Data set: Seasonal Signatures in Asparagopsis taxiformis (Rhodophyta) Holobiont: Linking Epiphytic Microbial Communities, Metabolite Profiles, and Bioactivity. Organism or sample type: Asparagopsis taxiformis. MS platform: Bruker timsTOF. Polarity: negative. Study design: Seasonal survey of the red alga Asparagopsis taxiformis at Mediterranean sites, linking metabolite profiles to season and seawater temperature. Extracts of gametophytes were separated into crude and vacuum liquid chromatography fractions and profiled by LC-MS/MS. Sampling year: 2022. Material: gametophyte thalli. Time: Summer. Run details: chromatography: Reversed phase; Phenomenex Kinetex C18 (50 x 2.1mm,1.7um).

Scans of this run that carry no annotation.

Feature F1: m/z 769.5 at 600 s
126.9 <999>
255.2 <107>
767.5 <120>
769.5 <378>

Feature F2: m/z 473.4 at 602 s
473.4 <999>

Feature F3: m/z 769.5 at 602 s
126.9 <999>
255.2 <110>
303.2 <49>
767.5 <112>
767.5 <62>
769.5 <307>

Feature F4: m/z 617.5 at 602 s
283.3 <153>
285.3 <100>
363.2 <910>
364.2 <196>
365.2 <96>
531.4 <733>
532.4 <321>
533.4 <140>
601.4 <87>
601.5 <999>
602.5 <451>
603.4 <94>
617.5 <306>

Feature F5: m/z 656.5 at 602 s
126.9 <93>
374.2 <136>
375.2 <74>
400.2 <69>
656.5 <88>
656.5 <999>

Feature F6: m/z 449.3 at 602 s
161.1 <102>
363.2 <999>
364.2 <210>
365.2 <143>
405.3 <186>
433.3 <573>
434.3 <151>
435.3 <128>

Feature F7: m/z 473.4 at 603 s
387.3 <159>
473.4 <999>

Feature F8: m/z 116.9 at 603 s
100.9 <231>
116.9 <999>

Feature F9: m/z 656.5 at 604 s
126.9 <109>
255.2 <118>
281.2 <139>
284.2 <118>
327.2 <118>
374.2 <147>
593.3 <124>
656.5 <999>

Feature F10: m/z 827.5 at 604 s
126.9 <83>
247.2 <593>
248.2 <103>
253.1 <53>
301.2 <999>
302.2 <161>
537.3 <143>

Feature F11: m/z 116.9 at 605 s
116.9 <999>

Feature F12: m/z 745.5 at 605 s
126.9 <488>
153.0 <110>
253.2 <233>
745.5 <999>

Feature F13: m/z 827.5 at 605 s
126.9 <77>
181.1 <63>
247.2 <732>
248.2 <99>
248.2 <44>
253.1 <81>
301.2 <999>
302.2 <201>
483.3 <63>
537.3 <169>
538.3 <42>

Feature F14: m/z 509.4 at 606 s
363.2 <999>

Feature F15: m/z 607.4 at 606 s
126.9 <587>
607.4 <999>

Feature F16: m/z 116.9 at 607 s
100.9 <425>
116.9 <999>

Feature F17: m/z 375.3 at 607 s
329.3 <999>

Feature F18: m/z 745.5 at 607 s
126.9 <333>
253.2 <81>
254.2 <85>
269.2 <120>
271.2 <77>
282.3 <83>
743.5 <93>
745.5 <999>

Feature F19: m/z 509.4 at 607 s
363.2 <999>

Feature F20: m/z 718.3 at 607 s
312.3 <999>
313.3 <229>
328.3 <108>
642.4 <91>
670.6 <118>

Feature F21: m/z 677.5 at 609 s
126.9 <999>

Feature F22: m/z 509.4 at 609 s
126.9 <999>
364.2 <830>
509.3 <999>

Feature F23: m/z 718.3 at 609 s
126.9 <154>
255.2 <179>
284.3 <245>
310.3 <165>
312.3 <999>
313.3 <278>
328.3 <238>
379.0 <146>
410.1 <157>
716.5 <143>

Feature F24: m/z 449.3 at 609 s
284.3 <110>
363.2 <999>
364.2 <250>
365.2 <101>
433.3 <694>
434.3 <140>

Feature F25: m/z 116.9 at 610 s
100.9 <376>
116.9 <999>

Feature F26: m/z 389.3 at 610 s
329.3 <999>
330.3 <211>

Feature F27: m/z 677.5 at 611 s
126.9 <999>
677.4 <296>

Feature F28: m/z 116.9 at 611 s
100.9 <300>
116.9 <999>

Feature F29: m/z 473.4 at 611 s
458.4 <59>
473.4 <999>

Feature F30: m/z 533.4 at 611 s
126.9 <61>
473.4 <999>
474.4 <388>
475.4 <98>

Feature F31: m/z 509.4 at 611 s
363.2 <999>
433.3 <779>
509.3 <720>

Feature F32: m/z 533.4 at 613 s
126.9 <56>
473.4 <999>
474.4 <388>
475.4 <45>

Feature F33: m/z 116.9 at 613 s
100.9 <647>
116.9 <999>

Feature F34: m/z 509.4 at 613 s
126.9 <999>
509.3 <840>

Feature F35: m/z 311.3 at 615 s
126.9 <141>
311.3 <999>

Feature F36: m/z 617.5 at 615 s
143.1 <56>
363.2 <769>
364.2 <315>
365.2 <110>
467.2 <68>
531.4 <999>
532.4 <342>
533.4 <194>
601.4 <56>
601.5 <527>
602.5 <281>
603.5 <185>
617.5 <272>

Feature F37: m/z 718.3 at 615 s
312.3 <999>
313.3 <206>
314.3 <107>

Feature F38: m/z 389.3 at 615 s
329.3 <823>
330.3 <999>
389.3 <959>

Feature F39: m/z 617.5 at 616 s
199.1 <76>
363.2 <957>
364.2 <298>
365.2 <82>
365.2 <112>
531.4 <999>
532.4 <569>
533.4 <100>
533.4 <112>
601.5 <975>
602.5 <525>
603.4 <96>
603.6 <76>
617.5 <598>

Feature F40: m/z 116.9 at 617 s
100.9 <555>
116.9 <999>

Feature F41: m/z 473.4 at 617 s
429.2 <80>
473.4 <999>

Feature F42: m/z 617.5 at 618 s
126.9 <100>
140.9 <75>
283.3 <171>
363.2 <902>
364.2 <454>
365.2 <88>
422.6 <85>
531.4 <871>
532.4 <261>
533.4 <96>
601.5 <999>
602.4 <399>
603.5 <125>
617.5 <394>

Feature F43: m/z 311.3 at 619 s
311.3 <999>

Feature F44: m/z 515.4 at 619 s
515.1 <130>
515.4 <999>

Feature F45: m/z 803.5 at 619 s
126.9 <50>
162.0 <46>
247.2 <999>
248.2 <74>
253.1 <104>
254.1 <45>
277.2 <750>
278.2 <115>
513.3 <93>
514.3 <57>
743.5 <50>

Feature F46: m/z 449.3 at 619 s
109.4 <53>
119.1 <65>
363.2 <999>
364.2 <317>
365.2 <68>
405.3 <54>
433.3 <346>
434.3 <166>
435.3 <69>

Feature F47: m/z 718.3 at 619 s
126.9 <118>
255.2 <104>
312.3 <999>
313.3 <286>
423.0 <118>

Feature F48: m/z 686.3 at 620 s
641.6 <999>
642.6 <225>

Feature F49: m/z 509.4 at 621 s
363.2 <819>
509.3 <999>

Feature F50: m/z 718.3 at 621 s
312.3 <999>
313.3 <369>
341.2 <152>

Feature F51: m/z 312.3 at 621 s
311.3 <999>

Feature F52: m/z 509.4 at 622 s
433.3 <999>

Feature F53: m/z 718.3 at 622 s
124.0 <93>
255.2 <140>
289.1 <82>
312.3 <999>
313.3 <130>
666.3 <86>
716.5 <134>
718.4 <80>

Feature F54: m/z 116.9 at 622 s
100.9 <623>
116.9 <999>

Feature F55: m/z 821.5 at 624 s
126.9 <190>
675.6 <56>
819.5 <79>
821.5 <999>

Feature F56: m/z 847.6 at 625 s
126.9 <169>
845.5 <78>
847.6 <999>

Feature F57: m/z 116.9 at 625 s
100.9 <257>
116.9 <999>

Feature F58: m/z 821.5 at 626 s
126.9 <306>
626.3 <70>
819.5 <136>
821.5 <999>

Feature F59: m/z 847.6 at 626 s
126.9 <197>
847.6 <999>

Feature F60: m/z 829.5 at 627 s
249.2 <636>
250.2 <65>
253.1 <43>
301.2 <999>
302.2 <164>
485.3 <44>
537.3 <67>
785.7 <96>

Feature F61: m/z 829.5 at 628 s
249.2 <668>
250.2 <73>
301.2 <999>
302.2 <190>
485.3 <53>
537.3 <158>
538.3 <56>
785.7 <137>

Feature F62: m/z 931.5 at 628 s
126.9 <999>
803.5 <97>
804.5 <62>
931.5 <135>

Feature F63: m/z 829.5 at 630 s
116.9 <69>
249.2 <542>
250.2 <92>
253.1 <49>
301.2 <999>
302.2 <135>
303.2 <55>
485.3 <65>
537.3 <175>
538.3 <55>
785.7 <314>
786.7 <46>
827.5 <44>
827.6 <40>

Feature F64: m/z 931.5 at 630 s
126.9 <999>
287.2 <114>
329.3 <68>
803.5 <92>
803.6 <89>
931.4 <102>
931.5 <298>

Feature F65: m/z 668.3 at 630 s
116.9 <999>
328.2 <216>
339.3 <340>
533.4 <437>
603.8 <243>
620.5 <243>

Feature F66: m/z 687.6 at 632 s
134.9 <41>
641.6 <999>
642.6 <724>
643.6 <135>

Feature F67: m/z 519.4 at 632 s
305.2 <42>
473.4 <999>
474.4 <316>
475.4 <67>

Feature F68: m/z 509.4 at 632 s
363.2 <999>
433.3 <339>

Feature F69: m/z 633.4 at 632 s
569.2 <999>

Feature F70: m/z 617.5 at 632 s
255.2 <70>
283.3 <67>
363.2 <947>
364.2 <236>
365.2 <93>
381.2 <84>
531.4 <999>
532.4 <327>
533.4 <262>
601.5 <968>
602.5 <428>
603.5 <170>
617.5 <460>

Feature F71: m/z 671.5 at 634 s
116.9 <829>
117.9 <184>
269.2 <149>
281.2 <193>
282.2 <98>
282.3 <105>
594.3 <123>
611.3 <135>
671.3 <116>
671.5 <999>

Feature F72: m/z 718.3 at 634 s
281.2 <105>
282.3 <93>
283.3 <83>
312.3 <999>
313.3 <149>

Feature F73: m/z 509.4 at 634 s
363.2 <999>

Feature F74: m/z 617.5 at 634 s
363.2 <969>
364.2 <153>
365.2 <115>
531.4 <999>
532.4 <534>
533.4 <81>
584.4 <66>
601.5 <660>
602.5 <357>
603.5 <89>
617.5 <416>

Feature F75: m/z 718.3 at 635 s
282.3 <71>
312.3 <999>
313.3 <207>

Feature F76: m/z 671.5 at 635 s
114.9 <91>
116.9 <816>
118.9 <107>
269.2 <125>
281.2 <132>
281.2 <332>
282.3 <134>
339.3 <118>
509.3 <116>
533.4 <136>
611.3 <183>
612.3 <109>
613.3 <94>
671.5 <999>

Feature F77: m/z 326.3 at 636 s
325.2 <999>

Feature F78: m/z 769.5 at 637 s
126.9 <493>
281.2 <38>
769.5 <30>
769.5 <999>

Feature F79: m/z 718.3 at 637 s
281.3 <41>
312.3 <999>
313.3 <279>

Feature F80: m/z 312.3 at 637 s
221.1 <902>
264.3 <596>
312.3 <999>

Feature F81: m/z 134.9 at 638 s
134.9 <999>

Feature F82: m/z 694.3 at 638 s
126.9 <696>
126.9 <818>
216.8 <999>
218.8 <560>
281.2 <651>
534.4 <560>
675.5 <651>
694.5 <757>

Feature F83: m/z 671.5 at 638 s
116.9 <939>
255.2 <139>
269.2 <394>
270.3 <165>
281.2 <315>
282.3 <417>
533.3 <207>
534.4 <150>
535.4 <154>
593.3 <176>
611.3 <154>
612.3 <161>
671.5 <999>

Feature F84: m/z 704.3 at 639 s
641.6 <161>
642.6 <999>
643.6 <503>
644.6 <138>

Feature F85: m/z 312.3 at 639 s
216.1 <430>
221.1 <719>
312.3 <999>

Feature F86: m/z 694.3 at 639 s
126.9 <999>
174.8 <428>

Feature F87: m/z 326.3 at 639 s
325.2 <999>

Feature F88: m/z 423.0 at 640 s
365.2 <999>
423.4 <774>

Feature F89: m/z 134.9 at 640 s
100.9 <101>
134.9 <999>

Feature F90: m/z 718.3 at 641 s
312.3 <999>
313.3 <190>

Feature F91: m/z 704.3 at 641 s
641.6 <107>
642.6 <999>
643.6 <357>
644.6 <130>
